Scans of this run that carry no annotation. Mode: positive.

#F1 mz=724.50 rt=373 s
274.093 ... 301
300.156 ... 294
706.806 ... 852
708.328 ... 427
710.297 ... 396
711.323 ... 397
713.319 ... 999
713.857 ... 397
714.792 ... 454
717.805 ... 285

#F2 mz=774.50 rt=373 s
429.101 ... 248
431.091 ... 235
750.442 ... 597
751.442 ... 369
752.450 ... 350
758.240 ... 729
759.227 ... 999
760.225 ... 624
764.344 ... 372
765.380 ... 166

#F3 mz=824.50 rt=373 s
274.089 ... 691
422.655 ... 569
588.591 ... 896
686.452 ... 604
804.463 ... 785
805.440 ... 655
819.186 ... 596
819.595 ... 999
819.783 ... 793
820.380 ... 925

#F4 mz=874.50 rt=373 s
112.896 ... 469
630.483 ... 438
820.305 ... 999
850.374 ... 610
851.424 ... 509
851.650 ... 462
860.432 ... 464
861.410 ... 774
862.314 ... 465
865.896 ... 821

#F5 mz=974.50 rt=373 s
944.349 ... 876
945.367 ... 725
954.443 ... 766
955.240 ... 610
955.585 ... 686
956.179 ... 686
956.432 ... 534
959.164 ... 611
966.319 ... 615
967.337 ... 999

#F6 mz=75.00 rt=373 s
53.002 ... 147
53.040 ... 36
55.056 ... 73
56.049 ... 60
59.051 ... 999
60.045 ... 178
60.081 ... 41
61.036 ... 254
69.046 ... 123
73.066 ... 34

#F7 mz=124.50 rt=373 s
55.054 ... 149
58.065 ... 446
59.050 ... 425
59.072 ... 184
65.039 ... 241
70.065 ... 152
72.081 ... 167
73.064 ... 200
91.053 ... 172
118.086 ... 999

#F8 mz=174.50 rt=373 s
70.064 ... 206
86.095 ... 179
98.058 ... 264
120.079 ... 291
125.105 ... 239
126.089 ... 999
127.120 ... 199
149.023 ... 233
162.113 ... 462
163.038 ... 206

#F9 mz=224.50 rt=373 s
85.028 ... 999
89.060 ... 578
118.066 ... 347
133.086 ... 630
138.092 ... 321
146.061 ... 498
149.023 ... 431
173.080 ... 342
188.071 ... 542
205.160 ... 757

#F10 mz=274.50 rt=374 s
89.060 ... 197
103.040 ... 101
133.087 ... 229
149.025 ... 999
150.027 ... 86
207.124 ... 120
239.152 ... 494
240.155 ... 83
253.130 ... 277
261.134 ... 520

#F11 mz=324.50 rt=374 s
87.043 ... 434
112.111 ... 506
135.078 ... 389
263.152 ... 611
266.175 ... 774
301.135 ... 612
305.064 ... 999
317.107 ... 434
319.130 ... 500
321.150 ... 949

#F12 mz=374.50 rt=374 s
149.022 ... 580
266.997 ... 450
349.136 ... 355
355.069 ... 999
356.069 ... 313
357.063 ... 322
363.155 ... 299
365.119 ... 206
367.146 ... 254
371.099 ... 514

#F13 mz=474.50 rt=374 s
341.018 ... 571
369.124 ... 361
429.089 ... 550
445.120 ... 999
446.122 ... 502
447.119 ... 333
451.195 ... 586
453.186 ... 297
462.146 ... 335
467.198 ... 428

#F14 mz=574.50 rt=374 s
221.086 ... 494
277.105 ... 611
281.004 ... 371
313.063 ... 352
551.227 ... 415
557.240 ... 340
558.267 ... 837
559.271 ... 999
567.202 ... 472
569.302 ... 318

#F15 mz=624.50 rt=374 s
221.085 ... 178
281.050 ... 285
355.070 ... 999
356.070 ... 348
357.072 ... 171
610.187 ... 929
611.193 ... 693
612.182 ... 382
613.186 ... 266
617.394 ... 189

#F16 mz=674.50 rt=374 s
341.022 ... 999
355.067 ... 474
357.071 ... 356
429.087 ... 886
430.094 ... 495
431.092 ... 548
655.356 ... 450
657.289 ... 448
667.409 ... 682
670.360 ... 388

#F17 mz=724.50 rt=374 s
112.895 ... 370
274.094 ... 468
706.802 ... 309
707.247 ... 515
707.808 ... 477
708.325 ... 718
713.332 ... 719
714.789 ... 999
716.335 ... 517
718.304 ... 551

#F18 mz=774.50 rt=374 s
752.412 ... 504
758.227 ... 977
759.236 ... 999
760.232 ... 678
761.236 ... 550
761.450 ... 211
764.309 ... 340
766.441 ... 405
766.622 ... 339
770.827 ... 257

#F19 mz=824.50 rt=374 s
112.894 ... 588
114.893 ... 573
274.102 ... 494
281.013 ... 588
802.237 ... 470
810.432 ... 999
811.560 ... 472
819.408 ... 664
819.739 ... 854
822.232 ... 951

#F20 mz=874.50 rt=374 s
281.023 ... 570
668.463 ... 581
784.370 ... 881
838.327 ... 591
854.427 ... 657
860.427 ... 659
863.383 ... 999
866.626 ... 600
868.241 ... 795
870.377 ... 531

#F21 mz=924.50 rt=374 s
274.091 ... 679
869.305 ... 799
901.612 ... 547
904.351 ... 959
907.261 ... 547
907.374 ... 689
908.284 ... 999
912.254 ... 546
919.539 ... 731
922.016 ... 969

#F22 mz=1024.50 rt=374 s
868.678 ... 261
1008.941 ... 442
1009.243 ... 365
1009.450 ... 485
1009.726 ... 243
1010.467 ... 281
1011.472 ... 362
1017.662 ... 363
1021.788 ... 244
1024.492 ... 999

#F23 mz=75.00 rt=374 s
53.002 ... 113
53.038 ... 41
57.057 ... 39
59.048 ... 999
59.975 ... 36
60.047 ... 184
61.035 ... 195
69.044 ... 168
70.064 ... 36
72.079 ... 44

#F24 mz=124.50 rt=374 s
58.067 ... 140
59.049 ... 394
59.073 ... 208
65.039 ... 337
70.068 ... 125
73.065 ... 254
77.037 ... 128
118.086 ... 999
119.089 ... 117
121.027 ... 128

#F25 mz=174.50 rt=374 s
98.061 ... 339
115.055 ... 352
118.067 ... 630
120.081 ... 276
126.092 ... 999
143.074 ... 328
144.080 ... 281
146.060 ... 710
149.023 ... 307
162.113 ... 277

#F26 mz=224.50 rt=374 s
85.028 ... 267
118.066 ... 619
133.085 ... 190
143.073 ... 204
144.081 ... 319
146.060 ... 947
149.024 ... 225
188.070 ... 999
189.074 ... 245
205.160 ... 198

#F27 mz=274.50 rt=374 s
89.059 ... 210
103.039 ... 83
133.085 ... 255
149.023 ... 999
150.027 ... 116
205.087 ... 81
207.123 ... 90
239.150 ... 531
253.128 ... 301
261.132 ... 522

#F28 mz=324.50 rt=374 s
112.112 ... 653
175.096 ... 401
199.169 ... 333
214.015 ... 889
263.147 ... 460
266.171 ... 341
301.134 ... 451
305.060 ... 999
313.065 ... 362
321.148 ... 514

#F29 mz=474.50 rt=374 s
147.066 ... 323
221.087 ... 315
341.023 ... 799
429.093 ... 524
445.122 ... 999
446.123 ... 314
447.117 ... 362
451.195 ... 379
468.189 ... 300
469.192 ... 370

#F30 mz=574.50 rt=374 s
261.127 ... 514
281.007 ... 498
282.010 ... 657
551.197 ... 542
557.233 ... 498
558.273 ... 774
559.247 ... 850
560.244 ... 546
561.273 ... 999
569.276 ... 807

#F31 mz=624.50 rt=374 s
221.082 ... 432
265.037 ... 286
266.995 ... 243
355.067 ... 999
356.072 ... 436
357.066 ... 237
610.180 ... 719
611.177 ... 251
612.183 ... 242
617.379 ... 243

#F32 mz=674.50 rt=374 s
265.039 ... 321
281.011 ... 446
341.019 ... 746
355.064 ... 372
429.090 ... 674
431.090 ... 356
655.373 ... 656
667.440 ... 532
668.213 ... 837
668.443 ... 999

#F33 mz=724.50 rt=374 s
705.167 ... 587
706.816 ... 979
707.284 ... 490
707.814 ... 686
713.289 ... 492
713.436 ... 590
713.833 ... 492
715.318 ... 495
716.355 ... 887
718.378 ... 999

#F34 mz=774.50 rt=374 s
281.011 ... 584
722.635 ... 322
751.395 ... 331
758.229 ... 999
759.216 ... 277
759.240 ... 408
760.261 ... 534
760.376 ... 388
761.244 ... 406
762.230 ... 551

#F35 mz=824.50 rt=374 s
112.894 ... 214
265.030 ... 341
281.008 ... 999
283.007 ... 352
565.051 ... 283
583.004 ... 215
802.814 ... 400
816.873 ... 338
819.384 ... 339
820.344 ... 212

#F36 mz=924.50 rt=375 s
243.054 ... 388
281.004 ... 580
903.681 ... 660
906.245 ... 458
906.389 ... 540
907.268 ... 999
907.395 ... 414
917.651 ... 499
918.930 ... 630
922.010 ... 379

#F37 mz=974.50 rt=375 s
281.011 ... 408
929.686 ... 489
944.405 ... 370
955.017 ... 562
955.430 ... 372
955.675 ... 496
960.428 ... 376
966.338 ... 562
967.824 ... 499
969.230 ... 999

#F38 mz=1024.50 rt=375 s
281.008 ... 841
1001.959 ... 734
1004.457 ... 999
1014.441 ... 782
1016.827 ... 619
1017.504 ... 696
1019.514 ... 930
1019.950 ... 586
1022.504 ... 821
1024.502 ... 859

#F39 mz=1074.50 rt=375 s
281.007 ... 538
1052.732 ... 477
1052.892 ... 397
1053.988 ... 636
1054.937 ... 999
1056.488 ... 557
1057.094 ... 557
1057.319 ... 478
1060.237 ... 399
1061.552 ... 399

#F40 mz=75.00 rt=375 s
53.001 ... 116
53.037 ... 81
59.050 ... 999
60.046 ... 130
60.080 ... 92
61.028 ... 66
65.039 ... 93
69.045 ... 232
70.068 ... 77
72.080 ... 90

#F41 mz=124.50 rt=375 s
58.066 ... 338
59.049 ... 538
65.039 ... 287
72.083 ... 179
73.066 ... 296
77.040 ... 182
91.056 ... 223
117.059 ... 193
118.087 ... 999
121.031 ... 204

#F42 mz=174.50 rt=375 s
115.054 ... 358
117.060 ... 226
118.066 ... 926
126.093 ... 420
143.074 ... 442
144.081 ... 370
146.061 ... 999
149.023 ... 188
162.114 ... 210
170.060 ... 259

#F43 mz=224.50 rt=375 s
115.055 ... 269
117.060 ... 262
118.066 ... 713
132.082 ... 259
143.073 ... 306
144.081 ... 391
146.061 ... 999
159.092 ... 243
188.071 ... 993
189.075 ... 308

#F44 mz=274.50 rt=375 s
89.058 ... 154
103.038 ... 90
133.084 ... 231
149.022 ... 999
150.026 ... 116
207.122 ... 95
239.147 ... 504
253.128 ... 296
261.130 ... 430
262.132 ... 79

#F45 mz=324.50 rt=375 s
112.111 ... 999
135.080 ... 213
175.099 ... 215
214.017 ... 931
249.060 ... 284
263.144 ... 261
265.034 ... 489
266.174 ... 254
305.064 ... 425
321.146 ... 538

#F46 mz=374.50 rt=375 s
149.020 ... 621
188.068 ... 263
265.032 ... 396
266.995 ... 835
349.135 ... 281
351.150 ... 349
355.071 ... 999
356.067 ... 249
361.185 ... 380
371.102 ... 639

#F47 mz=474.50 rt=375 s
147.067 ... 590
207.034 ... 510
221.084 ... 400
249.061 ... 576
265.036 ... 728
341.017 ... 942
342.022 ... 416
429.090 ... 908
445.119 ... 999
446.128 ... 525

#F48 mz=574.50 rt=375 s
221.078 ... 361
249.066 ... 345
265.034 ... 908
267.043 ... 354
281.010 ... 999
311.162 ... 340
551.177 ... 342
556.277 ... 341
561.268 ... 748
569.229 ... 634

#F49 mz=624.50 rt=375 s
221.085 ... 218
265.037 ... 231
281.011 ... 208
281.054 ... 136
355.069 ... 999
356.075 ... 279
610.186 ... 876
611.184 ... 558
612.178 ... 368
613.176 ... 223

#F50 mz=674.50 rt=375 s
265.038 ... 546
281.009 ... 999
341.022 ... 463
429.090 ... 851
430.090 ... 504
659.336 ... 667
660.301 ... 427
667.406 ... 626
670.332 ... 559
671.291 ... 455

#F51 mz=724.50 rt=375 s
265.038 ... 648
281.008 ... 999
702.223 ... 423
706.801 ... 915
707.309 ... 772
708.251 ... 488
711.172 ... 509
713.357 ... 650
717.169 ... 982
720.769 ... 570

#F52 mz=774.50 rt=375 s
265.030 ... 327
281.010 ... 819
503.105 ... 348
565.013 ... 455
758.212 ... 999
758.880 ... 304
759.223 ... 835
760.204 ... 448
761.219 ... 531
762.205 ... 325

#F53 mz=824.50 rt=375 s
265.040 ... 456
281.011 ... 999
566.061 ... 427
581.011 ... 345
624.983 ... 403
814.304 ... 358
818.836 ... 539
819.195 ... 437
819.405 ... 336
821.386 ... 667

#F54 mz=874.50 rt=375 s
281.008 ... 999
733.141 ... 300
851.089 ... 373
860.929 ... 920
863.386 ... 408
864.377 ... 306
864.988 ... 272
870.377 ... 568
871.337 ... 344
871.382 ... 257

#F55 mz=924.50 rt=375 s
281.012 ... 863
565.044 ... 718
706.974 ... 559
740.288 ... 817
906.266 ... 999
906.373 ... 723
907.254 ... 821
910.363 ... 816
916.094 ... 550
922.017 ... 871

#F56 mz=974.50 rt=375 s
281.011 ... 937
951.118 ... 531
961.473 ... 611
966.309 ... 306
967.037 ... 306
967.317 ... 999
968.298 ... 383
968.853 ... 348
970.821 ... 348
970.998 ... 460

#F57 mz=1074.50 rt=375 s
1055.703 ... 683
1057.618 ... 720
1061.483 ... 622
1063.283 ... 471
1063.998 ... 440
1065.707 ... 561
1068.286 ... 999
1068.667 ... 567
1069.464 ... 500
1070.317 ... 500

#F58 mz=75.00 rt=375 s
53.001 ... 149
55.053 ... 58
56.049 ... 84
58.028 ... 61
59.049 ... 999
60.046 ... 147
61.035 ... 190
65.038 ... 71
69.042 ... 206
70.064 ... 106

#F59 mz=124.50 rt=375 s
58.066 ... 999
59.050 ... 782
65.040 ... 518
73.065 ... 383
77.039 ... 400
91.055 ... 639
115.056 ... 390
117.060 ... 548
118.065 ... 518
118.085 ... 939

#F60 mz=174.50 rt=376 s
91.055 ... 180
115.055 ... 354
117.060 ... 318
118.066 ... 924
126.092 ... 194
142.065 ... 181
143.074 ... 474
144.081 ... 406
146.061 ... 999
170.062 ... 198

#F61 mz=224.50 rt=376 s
115.055 ... 182
117.059 ... 223
118.066 ... 715
132.081 ... 236
143.074 ... 286
144.082 ... 391
146.061 ... 999
159.093 ... 222
188.071 ... 621
189.075 ... 284

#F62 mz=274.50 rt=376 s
89.060 ... 180
133.087 ... 221
149.024 ... 999
150.027 ... 141
207.123 ... 80
239.150 ... 457
240.154 ... 87
253.129 ... 229
261.132 ... 449
265.037 ... 115

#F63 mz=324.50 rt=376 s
112.112 ... 649
135.080 ... 192
175.097 ... 178
214.017 ... 999
249.061 ... 322
263.150 ... 203
265.039 ... 444
266.176 ... 235
301.140 ... 185
305.065 ... 449

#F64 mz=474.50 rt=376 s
205.095 ... 399
249.059 ... 800
265.032 ... 779
281.009 ... 379
341.018 ... 842
429.084 ... 673
430.095 ... 399
445.119 ... 999
446.120 ... 344
447.121 ... 361

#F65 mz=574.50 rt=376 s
265.034 ... 648
281.009 ... 999
558.279 ... 424
559.251 ... 449
560.258 ... 321
561.262 ... 385
565.039 ... 450
569.294 ... 552
570.280 ... 364
571.214 ... 300

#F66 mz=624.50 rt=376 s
221.086 ... 225
265.037 ... 126
281.012 ... 112
281.054 ... 127
355.071 ... 720
356.071 ... 264
610.184 ... 999
611.184 ... 669
612.182 ... 458
613.182 ... 145

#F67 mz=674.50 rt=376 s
249.062 ... 682
265.036 ... 902
281.009 ... 999
355.071 ... 586
429.087 ... 464
475.135 ... 639
485.093 ... 760
491.104 ... 688
658.427 ... 483
662.300 ... 793

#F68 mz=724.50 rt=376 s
243.049 ... 449
281.007 ... 859
565.036 ... 468
701.198 ... 895
705.230 ... 504
706.792 ... 394
709.813 ... 450
713.336 ... 566
716.355 ... 415
717.165 ... 999

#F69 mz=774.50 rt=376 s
243.049 ... 601
265.035 ... 466
281.005 ... 577
549.062 ... 279
702.209 ... 368
718.208 ... 268
758.218 ... 999
759.225 ... 355
760.212 ... 513
761.202 ... 565

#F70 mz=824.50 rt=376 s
243.055 ... 351
265.036 ... 411
281.008 ... 999
549.063 ... 527
565.048 ... 426
717.183 ... 431
718.186 ... 383
733.186 ... 387
814.835 ... 408
819.406 ... 801

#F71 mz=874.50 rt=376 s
243.054 ... 269
265.039 ... 262
281.014 ... 999
283.015 ... 445
581.012 ... 312
852.082 ... 250
860.411 ... 325
861.395 ... 344
870.361 ... 762
871.358 ... 218

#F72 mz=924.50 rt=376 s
265.040 ... 651
281.013 ... 999
565.042 ... 613
718.158 ... 553
872.376 ... 570
906.235 ... 551
906.427 ... 518
907.237 ... 682
908.996 ... 518
917.240 ... 520

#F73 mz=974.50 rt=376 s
265.035 ... 394
281.006 ... 999
565.043 ... 544
701.200 ... 557
954.119 ... 452
966.358 ... 594
967.001 ... 435
967.328 ... 751
968.299 ... 393
972.780 ... 436

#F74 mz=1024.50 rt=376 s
243.051 ... 667
701.208 ... 909
733.142 ... 615
1001.203 ... 449
1003.215 ... 544
1004.238 ... 408
1012.473 ... 722
1019.166 ... 453
1020.970 ... 635
1024.486 ... 999

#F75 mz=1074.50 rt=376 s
281.007 ... 728
1053.915 ... 381
1054.277 ... 445
1056.883 ... 700
1059.892 ... 510
1061.921 ... 999
1063.435 ... 383
1064.869 ... 383
1067.977 ... 576
1070.498 ... 384

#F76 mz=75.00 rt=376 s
53.003 ... 93
53.038 ... 58
55.053 ... 75
59.050 ... 999
60.048 ... 84
61.038 ... 195
65.040 ... 64
69.045 ... 110
70.066 ... 81
73.064 ... 49

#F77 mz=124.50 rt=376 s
58.065 ... 620
59.049 ... 569
65.039 ... 505
73.063 ... 318
91.053 ... 501
115.055 ... 290
117.059 ... 466
118.064 ... 578
118.085 ... 999
121.030 ... 257

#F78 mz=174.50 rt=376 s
91.055 ... 192
115.054 ... 455
117.059 ... 318
118.065 ... 999
142.066 ... 183
143.073 ... 475
144.080 ... 385
146.060 ... 845
147.062 ... 156
170.061 ... 174

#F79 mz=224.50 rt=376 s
115.054 ... 245
117.059 ... 281
118.065 ... 766
132.081 ... 310
143.072 ... 357
144.080 ... 499
146.059 ... 999
159.091 ... 258
188.070 ... 628
189.074 ... 245

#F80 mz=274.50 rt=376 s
89.059 ... 141
133.086 ... 194
149.024 ... 999
150.027 ... 130
207.123 ... 100
239.151 ... 447
240.154 ... 97
253.131 ... 217
261.133 ... 403
265.035 ... 106

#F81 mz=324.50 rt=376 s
112.113 ... 897
175.096 ... 235
214.019 ... 999
249.064 ... 478
263.152 ... 250
265.039 ... 548
266.175 ... 300
301.136 ... 401
305.066 ... 755
321.151 ... 319

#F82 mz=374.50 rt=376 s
149.023 ... 615
188.071 ... 405
265.036 ... 380
266.998 ... 612
355.067 ... 999
356.067 ... 405
357.066 ... 277
361.190 ... 279
365.120 ... 333
371.100 ... 483

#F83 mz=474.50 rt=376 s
188.068 ... 287
205.095 ... 281
249.060 ... 999
265.034 ... 844
281.006 ... 302
341.017 ... 609
429.089 ... 470
445.118 ... 729
451.199 ... 318
467.174 ... 439

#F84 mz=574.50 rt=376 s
221.084 ... 343
265.037 ... 490
281.009 ... 999
313.067 ... 256
551.217 ... 363
558.273 ... 785
559.269 ... 342
569.146 ... 280
569.292 ... 677
570.305 ... 536

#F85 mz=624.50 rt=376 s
221.085 ... 246
281.014 ... 204
355.071 ... 616
356.075 ... 263
607.243 ... 171
610.185 ... 999
611.181 ... 597
612.186 ... 532
613.178 ... 267
617.400 ... 146

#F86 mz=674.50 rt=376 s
249.057 ... 570
265.035 ... 689
281.009 ... 999
429.087 ... 795
430.082 ... 763
475.133 ... 802
485.085 ... 551
491.108 ... 763
565.051 ... 480
655.347 ... 879

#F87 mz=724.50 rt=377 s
243.052 ... 346
265.038 ... 499
281.009 ... 633
507.087 ... 556
701.205 ... 999
702.202 ... 636
715.275 ... 940
717.170 ... 785
718.180 ... 381
718.287 ... 366

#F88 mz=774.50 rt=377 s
265.036 ... 632
281.009 ... 999
549.065 ... 390
566.036 ... 327
717.159 ... 666
758.233 ... 648
759.212 ... 514
759.338 ... 382
760.224 ... 532
762.257 ... 493

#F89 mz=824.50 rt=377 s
243.053 ... 369
265.041 ... 374
281.009 ... 999
283.004 ... 502
549.059 ... 325
565.025 ... 477
717.192 ... 279
733.190 ... 261
819.354 ... 316
822.935 ... 277

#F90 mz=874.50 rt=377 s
243.051 ... 513
265.037 ... 640
281.013 ... 999
549.079 ... 282
659.249 ... 226
717.196 ... 406
718.177 ... 220
733.141 ... 206
862.416 ... 557
870.371 ... 634

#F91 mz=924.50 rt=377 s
281.006 ... 799
565.019 ... 538
711.160 ... 563
733.148 ... 406
901.062 ... 406
902.441 ... 999
908.268 ... 457
909.017 ... 843
912.958 ... 408
921.150 ... 410

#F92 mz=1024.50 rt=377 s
281.009 ... 914
701.207 ... 694
717.173 ... 573
733.130 ... 712
736.151 ... 806
833.102 ... 901
942.944 ... 608
1001.006 ... 932
1002.212 ... 829
1018.162 ... 999

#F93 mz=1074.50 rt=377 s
265.034 ... 740
281.013 ... 838
565.041 ... 999
1051.966 ... 402
1053.750 ... 438
1054.766 ... 476
1056.914 ... 805
1057.014 ... 512
1059.153 ... 513
1065.265 ... 442

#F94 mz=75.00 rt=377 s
53.001 ... 136
55.051 ... 68
56.049 ... 55
58.066 ... 65
59.049 ... 999
60.046 ... 193
61.026 ... 58
61.038 ... 167
69.044 ... 221
70.063 ... 77

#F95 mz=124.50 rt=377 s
59.050 ... 708
65.039 ... 455
73.065 ... 397
77.039 ... 348
91.055 ... 674
117.058 ... 535
118.066 ... 550
118.085 ... 999
121.029 ... 273
122.096 ... 280

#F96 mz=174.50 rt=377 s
91.053 ... 173
115.054 ... 410
117.059 ... 236
118.065 ... 924
142.066 ... 125
143.073 ... 458
144.081 ... 384
146.061 ... 999
147.064 ... 149
170.061 ... 194

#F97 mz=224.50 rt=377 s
115.054 ... 247
117.059 ... 269
118.064 ... 713
132.081 ... 307
143.073 ... 386
144.080 ... 501
146.060 ... 999
159.092 ... 234
188.071 ... 569
189.075 ... 247

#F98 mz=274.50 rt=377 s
89.060 ... 182
133.088 ... 212
149.025 ... 999
150.028 ... 114
207.124 ... 91
239.153 ... 467
253.130 ... 217
261.133 ... 559
262.138 ... 88
265.036 ... 135

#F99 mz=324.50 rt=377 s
112.112 ... 999
214.018 ... 805
249.063 ... 293
265.037 ... 509
266.176 ... 276
281.008 ... 350
303.141 ... 236
305.066 ... 407
319.120 ... 229
321.144 ... 389

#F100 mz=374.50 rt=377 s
149.024 ... 798
188.073 ... 513
205.098 ... 364
265.035 ... 423
267.000 ... 462
355.073 ... 999
356.070 ... 445
365.126 ... 301
371.102 ... 460
372.098 ... 251

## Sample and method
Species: Homo sapiens
Mass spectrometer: TripleTOF 5600+
Method: SWATH positive mode
Clinical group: NASH with hepatocellular carcinoma
Material: serum
Study: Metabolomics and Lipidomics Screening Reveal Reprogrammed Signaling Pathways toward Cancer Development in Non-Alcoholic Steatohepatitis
